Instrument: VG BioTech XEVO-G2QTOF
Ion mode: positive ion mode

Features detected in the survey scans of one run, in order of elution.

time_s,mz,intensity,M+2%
660,207.160,3.8e2,-
660,616.422,7.2e2,-
660,279.230,6.5e2,-
660,777.244,5.8e2,-
660,627.662,4.9e2,-
660,289.183,4.0e2,-
660,315.197,7.2e2,-
660,235.138,3.9e2,-
660,249.258,4.8e2,-
660,135.080,3.8e2,-
660,710.201,5.8e2,-
660,482.409,5.0e2,-
660,381.251,4.0e2,-
660,637.304,5.5e2,-
660,591.391,4.3e2,-
660,599.412,7.2e2,-
660,694.189,7.1e2,-
661,184.132,5.5e2,-
661,224.167,5.1e2,-
661,795.269,4.2e2,-
661,710.208,1.1e3,-
661,381.243,6.7e2,-
661,752.216,4.9e2,-
661,207.161,4.8e2,-
661,170.096,4.2e2,-
661,189.963,4.0e2,-
661,599.421,3.9e2,-
661,315.196,5.4e2,-
661,763.227,5.1e2,-
661,731.136,8.2e2,-
661,102.127,5.5e2,-
661,354.406,4.7e2,-
661,153.141,3.8e2,-
661,777.230,7.9e2,-
661,795.255,6.9e2,-
661,626.673,5.1e2,-
661,752.231,4.3e2,-
661,711.218,3.9e2,-
661,284.266,6.4e2,-
661,146.986,5.1e2,-
661,763.244,6.0e2,17
661,136.023,5.0e2,-
661,187.127,4.2e2,-
661,297.247,4.3e2,-
662,731.148,6.6e2,-
662,297.239,4.2e2,-
662,181.119,5.4e2,-
662,235.181,4.3e2,-
662,626.649,3.9e2,-
662,184.135,5.9e2,-
662,391.284,5.2e2,-
662,448.368,5.2e2,-
662,279.233,5.1e2,-
662,207.159,4.4e2,-
662,356.352,6.9e2,-
662,795.242,4.3e2,-
662,442.270,5.0e2,-
662,459.311,4.3e2,-
662,268.272,4.2e2,-
662,381.253,4.1e2,-
663,315.253,5.7e2,-
663,224.165,6.9e2,-
663,420.331,6.6e2,-
663,526.426,3.9e2,-
663,255.229,4.8e2,-
663,482.403,4.0e2,-
663,403.307,6.8e2,-
663,448.363,4.7e2,-
663,295.224,4.5e2,-
663,391.289,5.7e2,-
663,245.114,3.8e2,-
663,224.168,6.5e2,-
663,526.430,4.3e2,-
663,240.161,3.8e2,-
663,171.151,8.2e2,-
664,207.162,4.6e2,-
664,599.410,5.1e2,-
664,315.257,4.5e2,-
664,354.417,4.0e2,-
664,381.244,4.7e2,-
664,339.355,4.4e2,-
664,354.410,6.1e2,-
664,124.085,3.8e2,-
664,611.317,4.2e2,-
665,794.246,5.4e2,-
665,391.283,4.7e2,-
665,128.107,6.1e2,-
665,293.209,4.2e2,-
665,315.247,3.9e2,-
665,297.240,3.8e2,-
665,184.131,7.2e2,-
665,236.140,4.3e2,-
665,146.980,9.6e2,-
665,339.346,5.7e2,-
665,149.024,8.8e2,-
666,124.088,4.9e2,-
666,297.245,4.5e2,-
666,615.415,4.4e2,-
666,124.086,5.5e2,-
667,338.345,9.5e2,-
667,659.229,6.9e2,-
667,354.409,5.6e2,-
667,281.247,6.5e2,-
667,391.283,3.9e2,-
667,245.116,4.6e2,-
667,371.100,5.3e2,-
667,793.234,6.9e2,-
668,149.026,4.7e2,-
668,240.157,4.4e2,-
668,153.138,8.3e2,-
668,793.247,4.3e2,-
668,599.415,4.2e2,-
668,181.123,5.3e2,-
668,245.113,4.3e2,-
668,377.327,3.8e2,-
668,265.253,3.8e2,-
668,282.221,8.5e2,-
668,293.207,5.1e2,-
668,283.263,5.7e2,-
668,525.226,4.2e2,-
668,224.165,9.3e2,-
668,282.224,8.4e2,-
668,283.259,7.3e2,-
669,149.024,5.5e2,-
669,207.162,4.2e2,-
669,256.267,4.0e2,-
669,283.279,8.7e2,-
669,235.179,4.6e2,-
669,391.280,4.3e2,-
669,251.188,4.0e2,-
669,599.406,5.8e2,-
669,270.278,4.7e2,-
669,599.425,5.0e2,-
670,267.273,3.9e2,-
670,142.096,5.3e2,-
670,279.231,4.0e2,-
670,354.406,5.9e2,-
670,391.284,4.1e2,-
670,181.121,4.0e2,-
670,251.187,5.2e2,-
670,142.098,4.0e2,-
670,245.114,5.2e2,-
671,240.160,5.2e2,-
671,592.273,9.3e2,-
671,130.160,6.3e2,-
671,235.180,4.3e2,-
671,236.142,3.9e2,-
671,354.415,4.1e2,-
671,224.165,9.5e2,-
671,136.022,4.7e2,-
671,338.340,5.2e2,-
671,142.098,4.5e2,-
672,272.277,9.4e2,-
672,124.088,5.6e2,-
672,184.134,9.6e2,-
672,135.081,4.0e2,-
672,338.347,5.6e2,-
672,245.115,5.0e2,-
672,391.280,4.9e2,-
672,143.126,3.8e2,-
672,182.193,3.8e2,-
672,289.142,4.0e2,-
672,240.269,3.8e2,-
673,540.449,4.4e2,-
673,595.286,5.6e2,-
673,184.137,7.0e2,-
673,149.023,4.4e2,-
673,143.124,3.8e2,-
673,299.202,5.8e2,-
673,207.158,5.3e2,-
673,525.226,5.1e2,-
673,281.247,4.1e2,-
673,592.278,4.0e2,-
673,354.414,4.8e2,-
673,135.081,4.5e2,-
674,661.414,4.7e2,-
674,181.123,8.4e2,-
674,479.276,5.6e2,-
674,235.181,6.4e2,-
674,254.157,4.8e2,-
674,270.282,5.9e2,-
675,299.199,4.9e2,-
675,235.184,5.0e2,-
675,429.298,4.3e2,-
675,254.153,5.5e2,-
675,289.145,4.6e2,-
676,236.141,4.2e2,-
676,207.158,4.6e2,-
676,525.232,6.3e2,-
676,279.231,4.0e2,-
676,143.123,3.9e2,-
676,153.140,7.7e2,-
676,149.025,3.8e2,-
677,593.283,5.6e2,-
677,124.087,5.5e2,-
677,200.127,5.0e2,-
677,271.276,4.3e2,-
678,207.159,5.8e2,-
678,236.143,3.9e2,-
678,245.116,7.7e2,-
678,235.178,4.3e2,-
678,525.223,6.8e2,-
678,271.279,3.8e2,-
679,599.407,9.0e2,-
679,181.122,4.7e2,-
679,600.421,4.5e2,-
679,525.216,4.2e2,-
679,384.350,8.4e2,-
679,245.115,7.9e2,-
679,479.280,4.5e2,-
679,599.396,4.9e2,-
679,111.020,4.8e2,-
680,525.233,6.2e2,-
680,661.407,4.5e2,-
680,207.162,3.9e2,-
680,599.411,7.4e2,-
680,354.406,7.3e2,-
680,142.098,3.9e2,-
680,367.187,4.6e2,-
680,525.219,7.1e2,-
681,299.200,5.4e2,-
681,399.199,4.1e2,-
681,349.180,4.3e2,-
681,254.154,4.1e2,-
681,234.964,3.9e2,-
681,242.285,4.0e2,-
681,200.129,5.6e2,-
682,384.350,4.7e2,-
682,351.192,4.2e2,-
682,367.188,5.2e2,-
682,335.196,4.8e2,-
682,245.117,7.7e2,-
682,143.127,4.8e2,-
682,289.149,4.0e2,-
683,525.221,8.7e2,-
683,349.179,5.8e2,-
683,365.172,4.2e2,-
683,565.145,4.0e2,-
683,367.193,3.9e2,-
683,254.154,5.1e2,-
683,242.288,4.0e2,-
683,599.409,4.2e2,-
684,135.080,5.2e2,-
684,647.252,4.8e2,-
684,171.147,4.6e2,-
684,655.285,5.1e2,-
684,245.114,8.2e2,-
684,655.271,5.6e2,-
684,422.304,3.9e2,-
684,565.143,3.9e2,-
684,525.225,6.1e2,-
685,651.278,4.9e2,-
685,639.277,4.0e2,-
685,289.139,5.8e2,-
685,224.168,6.2e2,-
685,236.143,4.1e2,-
685,606.276,1.0e3,-
685,184.135,7.8e2,-
687,354.410,6.7e2,-
687,234.967,4.2e2,-
687,525.240,5.4e2,-
687,351.202,3.8e2,-
688,245.118,9.1e2,-
688,207.160,5.0e2,-
688,422.303,3.9e2,-
688,242.286,4.1e2,-
688,565.150,4.1e2,-
688,525.229,8.9e2,-
688,112.088,4.1e2,-
688,351.192,3.8e2,-
688,224.165,6.6e2,-
688,367.192,4.4e2,-
689,608.283,5.1e2,-
689,310.311,1.0e3,-
689,289.143,8.0e2,-
689,153.141,6.2e2,-
689,143.127,5.7e2,-
689,254.157,4.6e2,-
689,631.113,3.9e2,-
689,284.296,7.2e2,-
690,135.081,4.9e2,-
690,436.337,4.0e2,-
690,349.174,4.1e2,-
690,224.166,4.2e2,-
690,153.138,6.4e2,-
691,200.128,4.3e2,-
691,490.288,6.4e2,-
691,985.649,5.4e2,-
691,941.646,5.3e2,-
691,436.343,5.4e2,-
691,279.161,6.9e2,-
691,354.412,6.5e2,-
691,207.162,4.4e2,-
691,242.285,3.8e2,-
691,854.589,6.6e2,-
691,124.088,6.3e2,-
691,985.635,6.2e2,-
691,899.603,5.1e2,-
691,289.143,7.1e2,-
691,942.642,6.4e2,-
691,167.035,7.8e2,-
691,525.224,7.6e2,-
691,490.298,5.6e2,-
691,430.252,9.3e2,-
691,855.561,5.1e2,-
691,335.198,4.1e2,-
692,254.157,4.9e2,-
692,279.155,7.0e2,-
692,721.487,5.0e2,-
692,985.650,4.7e2,-
692,811.534,4.4e2,-
692,899.585,4.7e2,-
692,490.288,5.2e2,-
692,224.168,4.5e2,-
692,766.505,6.5e2,-
692,943.615,3.9e2,-
692,811.547,6.2e2,-
692,721.473,8.6e2,-
692,899.596,7.3e2,-
692,855.572,7.2e2,-
692,832.629,4.9e2,-
692,371.321,4.1e2,-
693,236.143,4.2e2,-
693,468.276,4.0e2,-
693,766.518,1.1e3,-
693,490.295,6.1e2,-
693,899.585,5.6e2,-
693,409.274,5.1e2,-
693,876.664,4.8e2,-
693,512.305,4.3e2,-
694,744.586,7.6e2,-
694,224.165,4.8e2,-
694,349.180,4.1e2,-
694,810.558,6.9e2,-
694,810.524,6.5e2,-
694,811.539,6.8e2,-
694,104.109,5.9e2,-
694,766.527,1.0e3,-
694,788.612,7.8e2,-
694,855.559,5.5e2,-
694,289.146,5.0e2,-
694,351.197,3.9e2,-
694,723.503,4.4e2,-
694,679.443,4.3e2,-
694,855.572,6.7e2,-
694,525.227,6.6e2,-
694,200.130,5.1e2,-
695,786.469,4.9e2,-
695,678.486,4.5e2,-
695,701.565,3.8e2,-
695,289.141,6.4e2,-
695,354.411,6.1e2,-
695,744.574,4.7e2,-
695,171.150,6.0e2,-
695,767.497,3.9e2,-
695,545.387,8.9e2,-
695,700.559,8.6e2,-
695,899.595,5.7e2,-
695,657.539,4.4e2,-
695,501.364,3.9e2,-
695,590.416,9.4e2,-
695,525.235,4.1e2,-
695,635.437,6.5e2,-
695,124.091,4.4e2,-
695,546.377,4.2e2,-
695,135.081,4.8e2,-
695,635.425,4.0e2,-
696,767.517,6.9e2,-
696,723.482,5.6e2,-
696,338.340,4.2e2,-
696,429.239,1.1e3,-
696,656.532,9.8e2,-
696,612.497,9.1e2,-
696,391.287,8.7e2,-
696,723.492,6.2e2,-
696,490.290,5.5e2,-
696,744.586,6.5e2,-
696,335.199,4.8e2,-
696,898.618,4.7e2,-
696,502.363,4.4e2,-
696,149.026,4.2e2,-
696,546.391,4.1e2,-
696,788.596,3.8e2,-
696,766.505,9.2e2,-
696,787.463,5.8e2,-
696,788.611,5.1e2,-
696,679.450,4.2e2,-
696,612.505,9.2e2,-
696,480.426,4.0e2,-
696,596.511,3.9e2,-
696,143.127,3.9e2,-
696,351.194,4.1e2,-
697,568.480,9.0e2,-
697,635.451,4.1e2,-
697,854.556,6.7e2,-
697,524.454,6.5e2,-
697,899.607,3.8e2,-
697,767.514,5.2e2,-
697,525.236,4.4e2,-
697,349.182,4.2e2,-
